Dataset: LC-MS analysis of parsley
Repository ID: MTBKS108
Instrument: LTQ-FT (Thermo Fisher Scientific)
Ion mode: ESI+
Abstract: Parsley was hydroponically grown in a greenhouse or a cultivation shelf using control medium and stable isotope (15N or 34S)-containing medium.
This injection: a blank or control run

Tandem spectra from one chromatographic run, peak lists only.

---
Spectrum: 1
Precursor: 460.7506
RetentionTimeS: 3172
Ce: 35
mz: [134.028,177.210,259.303,263.227,301.888,310.305,328.271,329.659,331.033,341.305,348.141,374.950,397.277,401.658,404.397,411.687,414.489,415.383,416.715,417.417,419.196,420.164,424.259,425.224,425.882,432.971,442.063,443.231]
intensity: [0.130,0.131,0.062,0.052,0.054,0.432,0.121,0.091,0.056,0.125,0.056,0.138,0.130,0.086,0.105,0.135,0.117,0.122,0.157,0.318,1.000,0.197,0.123,0.301,0.075,0.124,0.308,0.667]

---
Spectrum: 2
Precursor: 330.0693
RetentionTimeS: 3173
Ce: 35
mz: [106.011,167.947,176.062,187.152,197.138,209.965,218.237,225.863,229.195,231.160,251.114,254.052,256.255,257.047,266.898,268.093,268.705,270.199,272.186,283.173,284.020,285.015,286.283,286.886,288.149,289.071,294.125,305.088]
intensity: [0.295,0.124,0.091,0.190,0.159,0.088,0.248,0.108,0.121,0.181,0.182,0.095,0.111,0.102,0.130,0.336,0.344,0.218,0.225,0.157,0.207,0.140,0.226,0.143,0.315,1.000,0.155,0.290]

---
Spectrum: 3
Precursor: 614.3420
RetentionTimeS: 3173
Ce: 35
mz: [231.746,284.028,321.397,348.137,349.337,353.401,381.192,386.358,404.343,406.751,434.028,441.984,461.945,466.095,478.030,525.654,542.302,567.454,568.156,569.073,572.945,577.742,591.239,593.709,595.669,596.503,597.383,598.800]
intensity: [0.137,0.186,0.277,0.125,0.216,0.241,0.132,0.190,0.241,0.172,0.186,0.152,0.556,0.353,0.442,0.121,0.244,0.264,0.598,0.289,0.356,0.448,0.204,0.159,0.415,1.000,0.532,0.286]

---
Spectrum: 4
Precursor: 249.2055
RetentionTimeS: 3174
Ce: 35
mz: [115.096,116.917,172.950,174.866,193.125,220.873,231.056]
intensity: [0.230,0.126,1.000,0.161,0.075,0.039,0.207]

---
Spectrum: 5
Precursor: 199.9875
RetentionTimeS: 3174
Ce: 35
mz: [158.860]
intensity: [1.000]

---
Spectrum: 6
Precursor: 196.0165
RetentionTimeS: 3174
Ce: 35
mz: [89.086,110.046,133.053,137.958,139.121,151.168,151.965,154.922,177.040,178.175,186.914]
intensity: [0.079,0.046,0.038,1.000,0.146,0.052,0.054,0.896,0.072,0.106,0.035]

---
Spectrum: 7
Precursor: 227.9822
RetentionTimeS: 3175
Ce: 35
mz: [186.975,210.222,211.126]
intensity: [1.000,0.056,0.035]

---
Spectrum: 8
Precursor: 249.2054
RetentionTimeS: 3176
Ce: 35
mz: [114.887,116.991,132.941,172.959,175.043,191.144,192.809,203.105,208.005,221.069,231.015]
intensity: [0.288,0.184,0.046,1.000,0.184,0.040,0.033,0.044,0.057,0.030,0.153]

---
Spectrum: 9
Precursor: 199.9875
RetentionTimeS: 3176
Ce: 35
mz: [158.875]
intensity: [1.000]

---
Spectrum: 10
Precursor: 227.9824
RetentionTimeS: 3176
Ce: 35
mz: [186.904,209.199,210.224]
intensity: [1.000,0.031,0.069]

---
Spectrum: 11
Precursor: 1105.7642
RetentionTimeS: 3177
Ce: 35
mz: [1056.613,1063.931,1087.580]
intensity: [0.389,0.215,1.000]

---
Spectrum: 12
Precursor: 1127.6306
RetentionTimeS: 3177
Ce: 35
mz: [1071.151,1079.825,1090.178,1107.645]
intensity: [0.441,0.183,1.000,0.523]

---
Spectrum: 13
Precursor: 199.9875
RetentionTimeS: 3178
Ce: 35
mz: [158.880]
intensity: [1.000]

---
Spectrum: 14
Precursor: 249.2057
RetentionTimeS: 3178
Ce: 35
mz: [100.918,114.861,117.022,160.994,173.033,174.987,193.009,203.154,208.016,221.083,231.010]
intensity: [0.080,0.442,0.164,0.043,1.000,0.280,0.091,0.079,0.070,0.060,0.214]

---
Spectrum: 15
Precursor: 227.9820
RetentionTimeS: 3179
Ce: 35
mz: [186.929,210.197]
intensity: [1.000,0.031]

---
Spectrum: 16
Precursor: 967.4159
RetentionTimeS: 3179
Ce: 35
mz: [391.366,636.958,770.500,795.774,920.651,922.422,923.281,936.733,939.184,940.056,947.609,948.983]
intensity: [0.279,0.423,0.132,0.110,0.487,0.290,0.160,0.491,0.448,0.889,0.058,1.000]

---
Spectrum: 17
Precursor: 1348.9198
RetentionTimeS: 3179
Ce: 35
mz: [1330.626]
intensity: [1.000]

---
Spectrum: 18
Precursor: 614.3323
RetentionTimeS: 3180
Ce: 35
mz: [243.259,331.277,335.281,363.356,403.356,419.148,459.281,465.285,484.453,494.983,499.456,502.401,504.264,508.392,509.329,510.684,534.311,543.661,561.266,567.511,568.955,571.376,572.287,577.803,585.846,587.192,595.929,597.138]
intensity: [0.172,0.349,0.121,0.104,0.092,0.605,0.100,0.133,0.111,0.513,0.333,0.249,0.662,0.151,0.294,0.165,0.152,0.146,0.095,0.156,0.278,0.222,0.155,0.155,0.357,0.151,1.000,0.384]

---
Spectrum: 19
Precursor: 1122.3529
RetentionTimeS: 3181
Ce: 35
mz: [666.163,758.123,778.248,790.409,858.377,870.229,878.159,879.321,890.082,891.418,899.174,970.054,990.156,991.205,1077.931,1094.577,1107.802]
intensity: [0.042,0.041,0.108,0.073,0.033,0.041,0.571,0.107,0.187,0.034,0.048,0.052,1.000,0.219,0.049,0.043,0.080]

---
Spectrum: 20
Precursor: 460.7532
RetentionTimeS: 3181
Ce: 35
mz: [207.151,240.164,247.299,266.302,280.167,295.079,302.210,309.379,337.267,384.172,403.489,407.096,414.194,415.241,416.358,419.058,420.123,424.719,430.039,432.223,437.198,442.196,443.240,444.133,447.408,450.309,451.693,458.146]
intensity: [0.065,0.074,0.170,0.053,0.056,0.153,0.088,0.168,0.050,0.094,0.062,0.085,0.099,0.096,0.266,1.000,0.179,0.101,0.140,0.150,0.143,0.788,0.827,0.141,0.063,0.057,0.061,0.162]

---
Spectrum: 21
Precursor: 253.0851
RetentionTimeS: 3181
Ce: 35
mz: [83.097,84.940,89.121,99.017,123.134,129.089,147.066,151.065,155.058,163.073,169.115,173.006,175.066,180.979,193.092,195.154,196.993,206.977,208.031,210.017,211.092,212.114,222.999,224.201,225.206,235.082,238.726,244.156]
intensity: [0.095,0.071,0.053,0.063,0.059,0.092,0.085,1.000,0.150,0.068,0.100,0.053,0.076,0.145,0.069,0.206,0.190,0.314,0.072,0.054,0.138,0.323,0.077,0.054,0.315,0.874,0.114,0.084]

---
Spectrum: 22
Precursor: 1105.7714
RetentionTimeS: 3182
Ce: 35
mz: [1063.214,1067.727]
intensity: [0.344,1.000]

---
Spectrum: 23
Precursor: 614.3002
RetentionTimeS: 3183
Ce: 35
mz: [217.074,262.948,265.110,268.224,281.143,291.952,315.394,405.339,451.997,456.414,469.310,509.371,532.718,543.233,552.139,567.408,568.334,571.768,577.025,578.095,578.932,585.255,590.348,595.814,596.658,597.443,599.634,605.592]
intensity: [0.101,0.066,0.305,0.090,0.044,0.125,0.144,0.074,0.079,0.107,0.335,0.259,0.144,0.311,0.101,0.272,0.217,0.113,0.081,0.050,0.066,0.104,0.106,1.000,0.499,0.073,0.248,0.485]

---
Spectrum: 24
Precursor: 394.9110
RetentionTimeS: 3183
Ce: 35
mz: [167.082,215.224,237.026,238.982,253.229,255.210,265.262,269.109,275.783,280.089,295.198,297.294,303.270,307.341,309.925,335.193,337.319,341.309,345.307,348.236,354.323,356.676,358.387,372.032,374.189,376.415,377.357,385.285]
intensity: [0.033,0.043,0.039,0.034,0.059,0.058,0.143,0.048,0.073,0.033,0.132,0.070,0.033,0.045,0.032,0.036,0.036,0.066,0.040,0.079,0.107,0.040,0.033,0.059,0.083,0.751,1.000,0.040]

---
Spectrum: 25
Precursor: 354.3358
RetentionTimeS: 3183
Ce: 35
mz: [267.075,312.986,333.060,336.272,337.240]
intensity: [0.037,0.077,0.049,1.000,0.188]

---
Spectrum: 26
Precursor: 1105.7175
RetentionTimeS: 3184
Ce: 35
mz: [1062.819,1087.678,1088.800]
intensity: [0.526,1.000,0.369]

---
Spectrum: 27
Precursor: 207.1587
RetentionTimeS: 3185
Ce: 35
mz: [89.057,133.051,145.079,151.095,189.057]
intensity: [0.254,0.542,0.361,1.000,0.032]

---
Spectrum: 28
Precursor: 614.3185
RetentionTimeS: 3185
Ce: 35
mz: [177.146,215.084,221.148,286.115,309.281,351.815,404.124,475.319,479.333,490.262,492.495,551.336,560.129,567.570,568.771,571.091,572.981,574.513,576.499,587.055,587.679,588.584,589.255,590.326,595.439,596.391,597.360,605.413]
intensity: [0.132,0.101,0.242,0.272,0.281,0.362,0.348,0.084,0.182,0.076,0.110,0.239,0.085,0.129,0.105,0.076,0.450,0.167,0.163,0.368,0.390,0.102,0.208,0.095,1.000,0.882,0.249,0.738]

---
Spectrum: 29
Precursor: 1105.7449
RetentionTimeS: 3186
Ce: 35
mz: [1049.447,1060.387,1070.198,1088.698,1091.532]
intensity: [0.789,0.647,0.519,0.167,1.000]

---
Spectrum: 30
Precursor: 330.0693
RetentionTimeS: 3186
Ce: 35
mz: [102.070,106.083,233.965,255.140,263.169,269.240,271.901,283.160,284.307,288.361,289.059,301.176,307.075,311.192,312.272,321.304]
intensity: [0.039,0.065,0.058,0.131,0.060,0.034,0.067,0.036,0.060,0.138,0.412,0.063,0.051,0.497,1.000,0.089]

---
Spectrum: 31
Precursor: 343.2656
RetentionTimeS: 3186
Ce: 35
mz: [301.978,307.225,314.353,319.971,325.363]
intensity: [0.072,0.046,0.636,0.052,1.000]

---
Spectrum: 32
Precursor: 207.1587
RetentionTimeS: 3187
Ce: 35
mz: [88.969,132.999,145.082,151.023,189.111]
intensity: [0.206,0.540,0.334,1.000,0.031]

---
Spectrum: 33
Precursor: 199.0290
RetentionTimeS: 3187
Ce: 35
mz: [69.039,71.035,72.046,81.080,83.070,86.083,93.056,94.996,97.052,107.038,109.108,111.102,114.076,121.005,128.092,157.932,163.208,180.156,181.129]
intensity: [0.064,0.037,0.050,0.069,0.159,0.034,0.099,0.080,0.171,0.112,0.030,0.083,0.052,0.086,0.080,1.000,0.033,0.072,0.065]

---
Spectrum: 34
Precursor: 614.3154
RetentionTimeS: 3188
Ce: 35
mz: [227.223,252.318,286.958,337.322,353.685,400.698,406.289,420.177,421.106,459.357,465.257,470.156,510.165,518.535,526.350,543.050,554.977,567.293,568.203,568.880,569.552,576.977,578.068,579.299,595.436,596.647,597.552,600.543]
intensity: [0.092,0.234,0.041,0.051,0.159,0.107,0.043,0.117,0.086,0.095,0.051,0.050,0.074,0.239,0.089,0.425,0.069,0.138,0.178,0.176,0.345,0.069,0.323,0.053,0.620,1.000,0.151,0.088]

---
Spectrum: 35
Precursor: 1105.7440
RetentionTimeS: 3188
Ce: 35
mz: [971.968,1008.814,1041.948,1084.914,1088.155,1088.788,1090.377]
intensity: [0.771,0.928,0.230,0.583,1.000,0.315,0.435]

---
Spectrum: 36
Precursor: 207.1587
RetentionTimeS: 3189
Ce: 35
mz: [88.964,133.035,145.093,151.017,189.061]
intensity: [0.218,0.527,0.344,1.000,0.045]

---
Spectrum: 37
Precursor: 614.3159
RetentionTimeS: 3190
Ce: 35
mz: [184.062,284.176,287.337,303.289,359.111,370.656,381.048,459.528,509.505,525.402,547.850,559.368,560.417,567.607,569.299,581.826,586.330,591.001,593.193,595.931,597.123,605.214]
intensity: [0.040,0.042,0.116,0.045,0.144,0.040,0.074,0.060,0.032,0.035,0.064,0.072,0.057,0.328,0.104,0.057,0.445,0.141,0.059,1.000,0.472,0.319]

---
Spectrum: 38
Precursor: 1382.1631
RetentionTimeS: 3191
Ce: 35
mz: [1363.744]
intensity: [1.000]

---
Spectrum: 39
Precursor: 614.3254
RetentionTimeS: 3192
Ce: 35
mz: [320.955,351.910,370.960,375.028,388.673,468.445,470.309,488.305,507.225,516.133,539.564,548.582,555.848,557.700,561.127,567.899,570.355,572.837,577.945,578.974,587.089,594.919,595.567,596.555,600.414,601.500,605.890,607.094]
intensity: [0.122,0.461,0.093,0.176,0.248,0.147,0.101,0.325,0.280,0.327,0.171,0.359,0.176,0.283,0.115,0.353,0.187,0.352,0.114,0.092,0.152,0.280,0.587,1.000,0.238,0.119,0.250,0.163]

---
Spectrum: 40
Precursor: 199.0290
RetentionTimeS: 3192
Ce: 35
mz: [69.012,71.084,72.107,79.015,80.968,82.949,86.039,92.977,94.966,96.056,96.982,100.064,107.104,111.105,114.079,121.145,125.088,128.068,156.113,157.967,163.202,180.200,181.067]
intensity: [0.135,0.038,0.049,0.043,0.142,0.269,0.049,0.132,0.127,0.034,0.255,0.099,0.138,0.122,0.093,0.123,0.048,0.055,0.039,1.000,0.035,0.076,0.091]

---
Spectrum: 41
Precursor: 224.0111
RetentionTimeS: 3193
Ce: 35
mz: [152.154,153.071,182.994,200.795,207.107,208.127]
intensity: [0.052,0.090,1.000,0.130,0.529,0.060]

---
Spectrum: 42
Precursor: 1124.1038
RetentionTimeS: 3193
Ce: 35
mz: [472.307,685.358,778.872,783.485,891.120,990.255,991.156,992.109,1019.576,1027.762,1055.052,1078.677,1105.734,1115.456]
intensity: [0.161,0.387,0.339,0.226,0.749,0.378,0.495,0.676,0.160,0.439,0.157,1.000,0.198,0.528]

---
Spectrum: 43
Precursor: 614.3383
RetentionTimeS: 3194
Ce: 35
mz: [254.134,299.006,323.210,345.181,405.324,454.862,468.308,482.359,510.166,522.255,535.381,536.635,544.804,567.910,569.411,571.053,572.071,572.864,595.974,602.237]
intensity: [0.041,0.047,0.098,0.051,0.045,0.041,0.052,0.069,0.208,0.051,0.035,0.047,0.064,0.299,0.080,0.063,0.072,0.031,1.000,0.116]

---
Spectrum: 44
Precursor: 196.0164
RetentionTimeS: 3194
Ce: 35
mz: [89.029,110.129,138.044,139.017,151.933,154.956,177.226,178.087,184.212]
intensity: [0.065,0.053,0.895,0.135,0.051,1.000,0.071,0.065,0.092]

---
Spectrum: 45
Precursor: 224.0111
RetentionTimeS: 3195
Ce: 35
mz: [152.032,153.044,154.048,181.211,182.857,205.039,206.137,207.098,208.042]
intensity: [0.044,0.108,0.034,0.033,1.000,0.053,0.031,0.532,0.121]

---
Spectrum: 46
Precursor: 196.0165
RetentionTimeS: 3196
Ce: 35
mz: [133.046,137.940,139.039,150.952,151.958,154.923,177.069,178.231,184.227]
intensity: [0.055,1.000,0.198,0.057,0.051,0.833,0.098,0.099,0.082]

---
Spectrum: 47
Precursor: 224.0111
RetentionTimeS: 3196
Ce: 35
mz: [152.039,153.112,183.009,195.145,201.101,207.071,208.112]
intensity: [0.042,0.133,1.000,0.030,0.079,0.486,0.051]

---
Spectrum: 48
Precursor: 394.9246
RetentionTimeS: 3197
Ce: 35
mz: [133.158,195.101,241.266,249.215,262.242,265.163,269.206,271.228,278.143,292.997,307.315,331.084,335.676,337.394,338.978,342.672,348.403,349.344,351.283,352.276,353.378,354.071,359.149,365.333,376.334,377.351,379.205,385.317]
intensity: [0.208,0.103,0.196,0.080,0.070,0.227,0.112,0.075,0.089,0.110,0.102,0.061,0.212,0.068,0.187,0.059,0.076,0.284,0.230,0.145,0.310,0.075,0.066,0.086,0.785,1.000,0.084,0.272]

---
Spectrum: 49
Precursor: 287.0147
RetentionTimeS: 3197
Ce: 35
mz: [171.061,175.019,192.964,198.093,203.144,241.298,243.103,244.145,245.924,258.146,259.240,264.167,268.234,269.312]
intensity: [0.058,0.082,0.031,0.032,0.036,0.055,0.045,0.038,1.000,0.066,0.047,0.039,0.570,0.525]

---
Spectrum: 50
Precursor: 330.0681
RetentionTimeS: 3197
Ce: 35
mz: [101.953,106.116,175.094,234.087,237.240,247.057,249.130,253.249,253.980,274.256,289.028,294.313,304.767,307.176,311.332,312.318]
intensity: [0.058,0.059,0.033,0.030,0.034,0.042,0.074,0.061,0.101,0.055,0.395,0.045,0.037,0.039,0.407,1.000]

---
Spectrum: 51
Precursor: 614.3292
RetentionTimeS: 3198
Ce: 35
mz: [355.183,374.885,399.151,404.439,441.257,463.733,473.887,479.224,509.395,535.564,536.412,537.321,538.530,543.043,547.612,550.402,554.947,567.158,567.793,569.427,572.838,577.993,579.015,589.936,591.757,595.860,596.773,597.578]
intensity: [0.307,0.090,0.084,0.175,0.125,0.129,0.084,0.081,0.132,0.145,0.382,0.233,0.091,0.188,0.103,0.153,0.254,0.063,0.273,0.490,0.242,0.288,0.243,0.647,0.258,1.000,0.604,0.132]
